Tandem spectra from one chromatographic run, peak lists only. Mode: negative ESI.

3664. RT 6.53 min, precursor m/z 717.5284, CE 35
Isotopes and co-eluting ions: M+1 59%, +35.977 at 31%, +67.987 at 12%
99.009:100 / 717.531:32 / 392.475:15 / 198.122:14 / 337.738:14 / 165.961:13 / 299.781:13

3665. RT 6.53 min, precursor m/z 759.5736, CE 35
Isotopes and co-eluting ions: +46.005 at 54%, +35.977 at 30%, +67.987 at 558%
714.549:100 / 714.408:16 / 534.486:15 / 697.989:13 / 714.487:12 / 629.115:12 / 418.996:11 / 348.751:10 / 119.912:7

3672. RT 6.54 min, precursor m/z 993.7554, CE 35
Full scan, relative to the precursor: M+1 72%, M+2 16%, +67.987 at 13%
379.829:100 / 192.045:87 / 611.627:84 / 197.047:81 / 167.977:81 / 193.173:71

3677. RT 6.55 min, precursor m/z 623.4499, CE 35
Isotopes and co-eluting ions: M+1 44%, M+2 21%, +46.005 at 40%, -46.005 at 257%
559.434:100 / 303.238:79 / 366.784:67 / 290.215:66 / 362.440:66 / 87.934:63 / 310.770:60 / 92.991:57

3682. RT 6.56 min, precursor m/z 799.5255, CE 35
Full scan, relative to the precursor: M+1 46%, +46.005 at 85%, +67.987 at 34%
96.959:100 / 574.230:37 / 424.886:35 / 112.985:34 / 96.969:33 / 683.469:32 / 244.206:30 / 249.780:29 / 170.212:28 / 262.234:28 / 168.079:24 / 120.095:23 / 98.126:21 / 121.899:18 / 96.962:16 / 93.938:16

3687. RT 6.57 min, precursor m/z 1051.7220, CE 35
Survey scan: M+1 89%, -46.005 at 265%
831.968:100 / 946.370:92 / 657.680:92 / 685.500:86 / 155.842:72 / 196.093:69 / 112.985:62 / 127.853:55 / 109.136:48

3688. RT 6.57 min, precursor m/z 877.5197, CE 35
809.611:100 / 699.557:82 / 741.605:82 / 831.652:63 / 174.955:46 / 146.960:37 / 281.247:29 / 393.699:23 / 641.588:22 / 633.672:21 / 840.109:21 / 459.011:20 / 255.231:19 / 355.679:19 / 226.072:18 / 267.043:18 / 313.059:17 / 186.795:16 / 246.857:15 / 246.247:15 / 235.740:15 / 227.819:15 / 158.104:14 / 102.914:13 / 111.050:11 / 114.101:11

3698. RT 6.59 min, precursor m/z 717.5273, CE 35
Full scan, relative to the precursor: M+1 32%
99.009:100 / 634.390:44 / 318.658:42 / 569.584:41 / 183.149:41 / 229.047:40 / 277.815:38 / 194.050:37 / 590.400:37 / 562.476:37

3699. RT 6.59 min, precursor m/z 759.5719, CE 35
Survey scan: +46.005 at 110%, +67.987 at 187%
714.549:100 / 420.991:20 / 356.307:15 / 559.418:13 / 138.854:9 / 109.947:9 / 113.937:9 / 111.937:8 / 89.032:7

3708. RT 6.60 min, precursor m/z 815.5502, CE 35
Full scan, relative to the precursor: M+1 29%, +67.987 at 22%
112.985:100 / 281.246:48 / 747.501:41 / 687.540:35 / 791.130:19 / 458.016:17 / 334.192:16 / 602.982:16 / 352.374:15 / 213.156:15 / 239.105:13 / 122.837:11 / 92.876:9

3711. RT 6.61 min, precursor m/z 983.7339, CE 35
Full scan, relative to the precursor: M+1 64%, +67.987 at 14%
255.231:100 / 295.226:41 / 919.214:27 / 295.292:24 / 360.290:24 / 171.156:23 / 203.206:22 / 148.061:20 / 157.118:18 / 104.136:15

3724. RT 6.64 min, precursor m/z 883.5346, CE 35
691.028:100 / 414.356:90 / 515.882:88 / 877.449:85 / 279.816:83 / 634.150:82 / 228.794:77 / 135.009:72 / 172.199:71 / 192.105:69 / 122.085:50 / 98.854:45

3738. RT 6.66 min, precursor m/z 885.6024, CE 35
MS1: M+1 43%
281.246:100 / 462.464:99 / 477.259:98 / 317.756:98 / 598.453:92 / 208.077:91 / 313.106:91 / 158.974:76 / 151.185:76 / 115.088:56

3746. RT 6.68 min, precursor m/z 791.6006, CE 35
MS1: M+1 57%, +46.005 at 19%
791.600:100 / 281.247:18 / 255.231:17 / 745.400:9 / 253.216:7 / 225.111:5 / 171.101:5 / 527.359:5 / 745.558:5 / 155.106:5 / 111.081:4 / 259.947:4 / 494.277:4 / 533.684:4 / 178.159:4 / 151.826:3 / 214.964:3 / 140.974:3 / 130.860:3 / 135.859:3 / 138.956:3 / 166.818:3 / 117.030:3 / 102.023:2 / 90.908:2

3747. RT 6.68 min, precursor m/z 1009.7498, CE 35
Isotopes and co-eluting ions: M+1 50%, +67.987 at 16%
281.247:100 / 295.227:24 / 329.231:24 / 661.026:23 / 425.270:23 / 321.833:22 / 466.781:21 / 203.991:21 / 256.062:19 / 209.138:18 / 142.832:17 / 126.928:16 / 122.969:15 / 119.901:15 / 114.953:14 / 102.900:13 / 106.846:13

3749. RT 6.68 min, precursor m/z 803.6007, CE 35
743.539:100 / 279.231:52 / 280.235:39 / 255.231:29 / 803.599:20 / 256.235:16 / 281.247:8 / 742.538:5 / 539.358:4 / 168.042:3 / 183.101:3 / 253.215:3 / 481.311:2 / 224.068:2 / 480.306:2 / 254.219:2 / 282.250:1

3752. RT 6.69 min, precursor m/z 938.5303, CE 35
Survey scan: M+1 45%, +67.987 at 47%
112.985:100 / 615.702:24 / 366.422:20 / 263.164:20 / 510.531:20 / 366.324:20 / 143.957:15 / 109.931:11 / 100.133:11

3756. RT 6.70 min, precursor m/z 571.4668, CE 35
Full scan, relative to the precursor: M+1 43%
525.330:100 / 393.229:82 / 545.388:47 / 122.846:38 / 216.073:37 / 397.684:37 / 228.179:36 / 391.235:35 / 271.082:35

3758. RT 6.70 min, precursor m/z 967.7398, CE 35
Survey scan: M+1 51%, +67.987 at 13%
255.231:100 / 313.673:49 / 105.116:45 / 204.772:41 / 162.164:36 / 178.029:36

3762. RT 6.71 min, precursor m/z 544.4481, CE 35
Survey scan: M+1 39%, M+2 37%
498.306:100 / 480.295:67 / 375.237:9 / 184.042:9 / 391.232:7 / 455.029:6 / 211.063:6 / 99.878:6 / 308.837:5 / 298.053:5 / 355.169:5 / 541.247:5 / 363.909:5 / 422.400:5 / 89.904:4

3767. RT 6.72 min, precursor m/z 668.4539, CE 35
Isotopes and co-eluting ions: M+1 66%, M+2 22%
100.933:100 / 158.975:97 / 115.920:55 / 109.963:5 / 336.749:5 / 408.412:5 / 81.080:5 / 249.234:4 / 332.876:4 / 236.032:4

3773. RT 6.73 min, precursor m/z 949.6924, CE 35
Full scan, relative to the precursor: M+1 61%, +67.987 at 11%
949.684:100 / 281.247:90 / 255.231:68 / 129.055:67 / 763.605:55 / 125.096:45 / 922.229:22 / 726.904:21 / 499.360:21 / 780.052:19 / 844.866:17 / 491.338:17 / 158.838:17 / 296.870:16 / 119.080:13 / 146.834:13 / 100.958:11

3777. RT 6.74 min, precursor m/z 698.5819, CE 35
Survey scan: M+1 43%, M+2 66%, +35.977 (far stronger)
98.875:100 / 451.652:91 / 342.412:83 / 304.113:82 / 505.941:81 / 223.071:79

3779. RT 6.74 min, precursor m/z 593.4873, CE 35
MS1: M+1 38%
84.008:100 / 508.472:43 / 460.928:32 / 368.384:30 / 392.981:29 / 246.125:29 / 424.667:29 / 99.008:28 / 250.138:28 / 178.910:27

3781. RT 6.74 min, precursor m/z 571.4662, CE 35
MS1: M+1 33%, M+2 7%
393.232:100 / 391.232:93 / 392.235:61 / 525.327:59 / 393.272:49 / 124.887:45 / 298.217:44 / 186.086:42 / 244.862:41 / 78.068:40

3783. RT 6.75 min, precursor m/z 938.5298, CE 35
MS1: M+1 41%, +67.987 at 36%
112.985:100 / 434.974:34 / 776.563:29 / 272.118:27 / 605.743:26 / 338.754:26 / 241.292:25 / 284.754:25 / 186.114:22 / 134.924:21 / 141.175:20 / 123.960:18 / 103.878:17 / 111.018:16 / 119.929:15 / 102.044:14

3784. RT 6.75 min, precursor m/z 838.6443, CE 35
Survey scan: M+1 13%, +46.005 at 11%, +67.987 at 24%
838.646:100 / 255.231:26 / 281.248:14 / 792.609:12 / 282.250:11 / 256.235:11 / 702.561:7 / 722.951:7 / 507.333:6 / 252.261:6 / 326.386:6 / 375.872:6 / 223.983:5 / 109.113:4 / 102.865:3 / 98.117:3 / 89.906:3

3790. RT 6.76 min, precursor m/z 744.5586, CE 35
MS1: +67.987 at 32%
698.554:100 / 536.503:19 / 280.263:8 / 493.660:7 / 649.646:7 / 413.403:6 / 448.417:6 / 227.748:6 / 289.947:6 / 262.720:6 / 167.015:6

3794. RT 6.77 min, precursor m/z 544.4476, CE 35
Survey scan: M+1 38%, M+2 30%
498.306:100 / 480.295:69 / 544.449:13 / 375.237:13 / 391.230:9 / 491.304:7 / 439.538:6 / 206.071:6 / 333.286:6 / 415.765:6 / 443.241:6

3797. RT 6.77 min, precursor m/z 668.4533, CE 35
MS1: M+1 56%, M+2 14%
158.975:100 / 100.933:88 / 115.920:50 / 112.985:3 / 654.271:2 / 357.965:2 / 157.905:2 / 175.160:2 / 577.773:2 / 226.245:2 / 444.200:2 / 154.940:2

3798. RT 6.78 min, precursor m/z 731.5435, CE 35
685.438:100 / 463.290:65 / 553.341:63 / 595.388:48 / 462.287:34 / 731.549:20 / 552.337:19 / 113.025:18 / 594.383:14 / 539.407:6 / 139.076:6 / 435.419:6 / 155.997:6 / 144.813:6 / 158.976:6 / 447.278:6 / 402.668:5 / 221.894:5 / 448.279:5

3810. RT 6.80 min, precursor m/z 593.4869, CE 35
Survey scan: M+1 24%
84.009:100 / 508.470:46 / 214.877:34 / 116.957:32 / 444.939:32 / 275.320:29 / 244.869:29

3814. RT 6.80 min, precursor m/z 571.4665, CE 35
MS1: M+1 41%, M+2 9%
525.328:100 / 393.233:57 / 391.234:29 / 363.079:26 / 376.165:26 / 351.055:26 / 413.147:26 / 369.252:25 / 508.088:23 / 339.855:23 / 173.841:22 / 84.005:21

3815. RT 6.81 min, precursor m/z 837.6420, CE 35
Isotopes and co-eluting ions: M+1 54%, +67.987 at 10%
255.231:100 / 281.247:82 / 256.234:61 / 282.249:58 / 792.604:40 / 199.132:29 / 225.111:27 / 201.112:24 / 440.987:24 / 182.125:20 / 140.171:19 / 180.168:18 / 145.055:17

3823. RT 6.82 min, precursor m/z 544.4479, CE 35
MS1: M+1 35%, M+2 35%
498.306:100 / 480.295:92 / 264.709:8 / 164.148:8 / 174.877:7 / 419.255:7 / 113.855:7 / 139.006:7 / 404.127:7 / 320.385:6 / 232.289:6 / 261.150:6

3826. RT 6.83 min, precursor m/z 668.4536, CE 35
158.974:100 / 100.933:78 / 115.920:42 / 425.907:13 / 324.289:13 / 580.303:12 / 460.464:11 / 263.188:11

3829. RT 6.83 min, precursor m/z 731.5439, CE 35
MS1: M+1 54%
113.024:100 / 685.438:91 / 553.340:64 / 463.290:60 / 595.388:51 / 731.549:34 / 462.288:25 / 469.319:20 / 552.338:20 / 279.233:16 / 281.249:14 / 594.384:12 / 376.242:7 / 467.302:7 / 131.035:6 / 462.255:5 / 619.953:5 / 535.938:5 / 119.917:5 / 184.096:5 / 424.450:5 / 149.028:5 / 172.172:5 / 86.862:4

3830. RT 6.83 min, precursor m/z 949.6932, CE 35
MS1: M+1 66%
819.631:100 / 281.247:77 / 763.607:66 / 949.684:66 / 255.231:41 / 129.055:38 / 181.122:33 / 125.096:21 / 225.111:20 / 525.377:20 / 207.101:16 / 642.754:15 / 174.955:14 / 392.242:13 / 236.983:13 / 587.630:12 / 581.399:12 / 404.266:12 / 204.918:11 / 132.929:10 / 115.847:8

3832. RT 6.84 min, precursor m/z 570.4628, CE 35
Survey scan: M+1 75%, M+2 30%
392.235:100 / 524.332:80 / 391.232:73 / 480.295:64 / 570.465:38 / 144.829:17 / 170.977:16 / 119.141:15

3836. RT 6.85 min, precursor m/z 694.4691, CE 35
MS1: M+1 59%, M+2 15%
100.933:100 / 158.974:93 / 115.920:52 / 83.049:11 / 237.136:3 / 202.254:3 / 236.125:3

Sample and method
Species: Homo sapiens
Acquired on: Obitrap ID-X Tribrid
Sample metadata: clinical group: deceased body donor; time: 2-10 days (fresh, pre-placement); material: tibial bone; method: HILIC, negative ESI, metabolomics; decomposition stage: Fresh
Project: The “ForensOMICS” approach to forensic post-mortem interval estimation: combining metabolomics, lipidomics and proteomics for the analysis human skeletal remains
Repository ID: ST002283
